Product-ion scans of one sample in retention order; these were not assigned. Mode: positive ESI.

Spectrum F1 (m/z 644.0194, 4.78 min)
intense, > 50 %: 212.1489, 236.9935, 268.0549, 275.1987, 340.0584, 346.2293, 358.1936, 367.3314, 375.2040, 389.0999, 400.9597, 419.1763, 419.2976, 466.3841, 540.5896, 610.3716, 617.6562, 624.3625

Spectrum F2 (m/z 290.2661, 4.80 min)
intense, > 50 %: 290.2687
moderate, 15–50 %: 242.2455, 243.2523
faint, ≤ 15 %: 119.0849, 122.0832, 158.0249, 168.9937, 181.1286, 191.1067, 192.1843, 193.0253, 196.9120, 204.9941, 215.0205, 220.9304, 226.9253, 231.0944, 288.3025

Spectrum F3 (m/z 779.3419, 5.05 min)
intense, > 50 %: 437.1943
moderate, 15–50 %: 438.1968
faint, ≤ 15 %: 157.0871, 161.1393, 180.9925, 224.0973, 260.1733, 262.9769, 285.9152, 321.1230, 351.0168, 365.1313, 439.2012, 475.1671, 485.0803, 497.1611, 679.0834, 695.1833

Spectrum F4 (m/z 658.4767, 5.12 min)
intense, > 50 %: 117.0909
moderate, 15–50 %: 175.1302, 233.1730, 337.1091
faint, ≤ 15 %: 135.1077, 145.0052, 291.2240, 339.2544, 349.2473, 407.2953, 417.9416, 420.0782, 438.8913, 535.2563, 539.8892, 555.9755, 563.3169, 633.2880

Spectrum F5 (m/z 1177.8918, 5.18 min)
intense, > 50 %: 357.2801
moderate, 15–50 %: 358.2833, 785.5959, 786.6005
faint, ≤ 15 %: 195.1382, 215.1795, 275.2009, 339.2700, 359.2859, 375.2915, 376.2935, 787.6021

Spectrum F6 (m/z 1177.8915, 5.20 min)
intense, > 50 %: 357.2806
moderate, 15–50 %: 358.2836, 785.5964, 786.5997
faint, ≤ 15 %: 215.1780, 339.2695, 359.2845, 375.2911, 376.2937, 767.5870, 787.6047

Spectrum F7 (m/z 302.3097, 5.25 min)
intense, > 50 %: 302.3058
faint, ≤ 15 %: 83.0870, 106.0898, 109.0950, 137.0035, 137.1321, 206.0073, 239.0092, 243.0262, 245.1003, 251.0524, 259.0771, 259.1734, 261.9822, 283.1707, 284.2524, 285.0699, 285.1219

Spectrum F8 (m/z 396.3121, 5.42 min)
intense, > 50 %: 396.3172
moderate, 15–50 %: 85.0281, 337.1036, 394.3065
faint, ≤ 15 %: 86.0336, 95.0886, 97.1077, 107.0869, 109.0985, 120.9374, 136.0094, 239.2365, 241.0216, 258.0331, 283.1163, 304.1410, 338.1159, 355.0907

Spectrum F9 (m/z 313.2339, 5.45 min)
intense, > 50 %: 149.0604
faint, ≤ 15 %: 105.0326, 150.0643, 313.2355

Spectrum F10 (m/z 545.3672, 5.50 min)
intense, > 50 %: 545.3683
moderate, 15–50 %: 279.9805
faint, ≤ 15 %: 118.0895, 121.1021, 125.0006, 193.0819, 195.0770, 203.1824, 266.8566, 285.0674, 292.9361, 337.1000, 376.8887, 439.2716, 442.1441, 480.5023, 484.2290, 504.2399

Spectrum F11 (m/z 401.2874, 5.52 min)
intense, > 50 %: 401.2883
moderate, 15–50 %: 384.3075
faint, ≤ 15 %: 133.9443, 226.9673, 272.2126, 306.2787, 341.0917, 344.1305, 350.3026, 354.0896, 357.0034, 366.2941, 369.6759, 371.9552, 391.0068, 395.9954, 399.2031, 399.2390

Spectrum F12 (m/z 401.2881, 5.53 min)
intense, > 50 %: 401.2881
moderate, 15–50 %: 399.3129
faint, ≤ 15 %: 90.9466, 105.0322, 133.0591, 151.1416, 167.0722, 238.0400, 257.1461, 276.2525, 342.9683, 349.0339, 367.0015, 381.0298, 384.2996, 389.0827, 399.0789, 399.2050

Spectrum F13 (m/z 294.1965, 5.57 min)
intense, > 50 %: 112.0287, 203.1142, 223.0493, 294.1964
moderate, 15–50 %: 131.0017, 149.0143
faint, ≤ 15 %: 85.1017, 121.0312, 161.0497, 167.0235, 183.1729, 204.1119, 204.9992, 212.1244, 257.2069, 258.2194, 275.1488, 276.1580

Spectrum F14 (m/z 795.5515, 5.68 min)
intense, > 50 %: 795.5545
faint, ≤ 15 %: 168.0372, 193.0837, 213.0485, 266.9427, 283.0647, 337.1042, 445.2548, 456.3015, 459.0071, 469.9980, 591.3517, 611.3213, 627.3337, 641.2264, 747.7849, 791.5903, 791.6401

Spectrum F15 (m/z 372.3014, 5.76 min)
intense, > 50 %: 85.0280
moderate, 15–50 %: 149.0610
faint, ≤ 15 %: 86.0331, 96.0868, 213.1353, 229.1631, 243.2623, 262.7914, 279.2312, 280.2775, 282.2824, 292.0848, 309.9485, 313.2344, 315.1625, 319.0043, 355.3044, 370.2989

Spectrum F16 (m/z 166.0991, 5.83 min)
intense, > 50 %: 124.0870, 166.0996
moderate, 15–50 %: 84.9606, 162.0071
faint, ≤ 15 %: 102.9563, 120.0805, 124.0645, 125.9890, 127.0907, 138.9842, 143.0094, 143.9965, 145.9839, 148.0822, 149.0661, 150.0654, 150.0937, 161.9831

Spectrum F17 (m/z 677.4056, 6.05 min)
intense, > 50 %: 365.1356, 677.4138
moderate, 15–50 %: 337.1062, 366.1454
faint, ≤ 15 %: 120.8377, 163.0741, 258.8854, 287.0761, 334.8436, 337.0117, 338.1062, 457.2758, 502.0666, 536.5227, 537.4910, 538.5321, 633.4242, 674.4663

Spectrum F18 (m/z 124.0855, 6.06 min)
intense, > 50 %: 124.0865
faint, ≤ 15 %: 84.0577

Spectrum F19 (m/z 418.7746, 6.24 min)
intense, > 50 %: 418.7701
moderate, 15–50 %: 104.1074, 184.0669, 198.9731, 313.2101
faint, ≤ 15 %: 116.0031, 122.0313, 135.1188, 139.0253, 196.0413, 215.0907, 216.0904, 277.1564, 303.1816, 314.6769, 331.2114, 354.6519, 359.2259

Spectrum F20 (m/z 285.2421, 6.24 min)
intense, > 50 %: 285.2401
moderate, 15–50 %: 85.1008
faint, ≤ 15 %: 97.0786, 98.1085, 102.0618, 103.0763, 109.1015, 124.0875, 137.1309, 149.0146, 157.1217, 184.0755, 223.1356, 229.2276, 236.0489, 265.1227, 275.1754, 279.8266

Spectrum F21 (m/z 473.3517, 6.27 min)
intense, > 50 %: 322.2274
moderate, 15–50 %: 322.7298
faint, ≤ 15 %: 112.0282, 121.0329, 131.0021, 149.0115, 217.1268, 223.0498, 285.1728, 303.1831, 322.1736, 323.2309, 324.2277, 342.7438, 359.2136, 377.2268, 473.3508

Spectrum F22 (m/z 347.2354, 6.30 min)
intense, > 50 %: 347.2380
moderate, 15–50 %: 196.1127, 242.1358, 335.1909
faint, ≤ 15 %: 102.0263, 121.0288, 131.0036, 149.0113, 167.0218, 217.1279, 223.0457, 285.1717, 303.1798, 304.1893, 317.1829, 321.1976, 336.1936, 345.1278

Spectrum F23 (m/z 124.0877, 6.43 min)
intense, > 50 %: 124.0874
faint, ≤ 15 %: 123.0567, 123.0906, 124.0340, 124.0578

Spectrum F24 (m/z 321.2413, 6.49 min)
intense, > 50 %: 321.2385
faint, ≤ 15 %: 89.0596, 98.9955, 104.1062, 117.0875, 181.0297, 185.1325, 190.9632, 199.0559, 201.0844, 205.0132, 237.0430, 265.0696, 269.1395, 305.1176, 309.1667, 319.1671

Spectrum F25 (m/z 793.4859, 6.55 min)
intense, > 50 %: 793.4951
moderate, 15–50 %: 789.5365
faint, ≤ 15 %: 127.0435, 192.0419, 337.1062, 350.3784, 381.0217, 446.8268, 476.9555, 492.7884, 543.0110, 562.3669, 570.1831, 610.4194, 622.0217, 691.0635, 747.4965, 752.1298

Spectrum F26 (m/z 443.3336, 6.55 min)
intense, > 50 %: 443.3373
faint, ≤ 15 %: 119.0442, 136.0738, 149.0243, 158.0711, 161.0020, 165.0482, 182.0869, 183.0902, 237.0947, 250.9221, 254.9241, 277.1947, 287.0988, 358.9941, 389.1920, 415.9205, 441.3634

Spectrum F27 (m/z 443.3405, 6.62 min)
intense, > 50 %: 90.9752, 168.0410, 168.0764, 182.0790, 186.9133, 215.0297, 217.1231, 244.1407, 278.0815, 311.1628, 319.2395, 339.2125, 354.2058, 395.3457, 416.6747, 418.8175, 441.3094
moderate, 15–50 %: 203.0922

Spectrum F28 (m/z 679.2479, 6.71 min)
intense, > 50 %: 337.1025, 365.1365
moderate, 15–50 %: 338.1066, 366.1421
faint, ≤ 15 %: 135.1154, 184.0714, 226.9620, 338.0798, 339.1132, 367.1476, 368.1438, 369.2068, 385.2051, 539.5181, 540.5302, 596.0991, 677.3994, 677.4833

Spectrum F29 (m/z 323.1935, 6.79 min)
intense, > 50 %: 323.1974
moderate, 15–50 %: 321.2464
faint, ≤ 15 %: 95.0865, 159.1153, 163.1149, 163.1460, 164.0850, 193.0927, 204.1147, 223.1683, 238.1868, 240.1519, 263.1017, 297.1791, 321.1368

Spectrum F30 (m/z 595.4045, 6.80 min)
intense, > 50 %: 317.1790, 335.1899
faint, ≤ 15 %: 87.0475, 181.0185, 230.1574, 275.1609, 281.1344, 318.1810, 336.1910, 337.1847, 337.2902, 339.1888, 339.2939, 359.2230, 416.3528, 464.2151, 564.1644, 592.5363

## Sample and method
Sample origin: Homo sapiens
Acquired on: impact
Study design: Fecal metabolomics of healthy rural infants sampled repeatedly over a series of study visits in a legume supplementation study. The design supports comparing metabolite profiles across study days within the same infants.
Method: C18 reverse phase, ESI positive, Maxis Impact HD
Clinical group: healthy
Material: feces
Time: day 12
Extract: ethanol-water (9:1)
Data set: Malawi Legume Study
Repository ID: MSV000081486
